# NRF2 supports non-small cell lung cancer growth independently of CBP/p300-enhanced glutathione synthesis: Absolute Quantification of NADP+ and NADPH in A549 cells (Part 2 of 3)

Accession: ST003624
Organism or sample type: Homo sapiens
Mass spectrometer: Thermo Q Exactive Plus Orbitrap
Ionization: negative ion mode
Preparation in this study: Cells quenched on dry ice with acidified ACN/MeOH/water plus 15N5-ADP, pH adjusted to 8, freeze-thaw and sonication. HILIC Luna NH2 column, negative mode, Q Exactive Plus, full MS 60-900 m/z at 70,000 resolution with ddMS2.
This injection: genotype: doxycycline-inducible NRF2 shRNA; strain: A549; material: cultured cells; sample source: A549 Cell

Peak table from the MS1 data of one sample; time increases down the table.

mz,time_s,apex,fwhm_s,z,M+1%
435.276,44,6.0e5,5,1,24
343.224,44,2.3e5,3,-,-
164.000,44,2.3e5,7,-,-
270.102,44,2.0e5,4,-,-
156.986,44,1.9e5,2,-,-
317.034,44,1.9e5,5,-,-
541.303,44,1.7e5,5,-,-
434.299,44,1.6e5,5,-,-
329.087,44,1.4e5,2,-,-
82.030,44,1.2e5,26,-,-
127.052,44,1.6e6,3,1,12
191.995,44,1.4e6,6,-,-
118.051,44,1.3e6,2,-,-
295.053,44,1.1e6,7,-,-
419.282,44,8.0e5,6,1,23
186.039,44,5.7e5,4,-,-
271.004,44,4.2e5,4,-,-
214.049,44,4.0e5,5,-,-
477.287,44,3.5e5,5,1,36
276.064,44,3.4e5,4,-,-
364.239,44,3.0e5,5,-,-
286.978,44,2.8e5,5,-,-
311.027,44,2.8e5,6,-,-
510.297,44,2.1e5,5,-,-
227.101,44,1.9e5,4,-,-
510.316,44,1.8e5,4,-,-
406.250,44,1.8e5,5,-,-
499.293,44,1.3e5,2,-,-
137.025,44,1.2e5,8,-,-
285.101,44,1.4e6,6,1,25
229.024,44,4.8e5,5,-,-
299.098,44,4.3e5,4,-,-
174.060,44,3.4e5,5,-,-
219.000,44,3.2e5,26,-,-
683.269,44,3.1e5,5,-,-
463.272,44,2.8e5,4,-,-
357.134,44,2.5e5,4,-,-
141.039,44,1.9e5,3,-,-
235.070,44,1.9e5,4,-,-
529.370,44,9.7e4,3,-,-
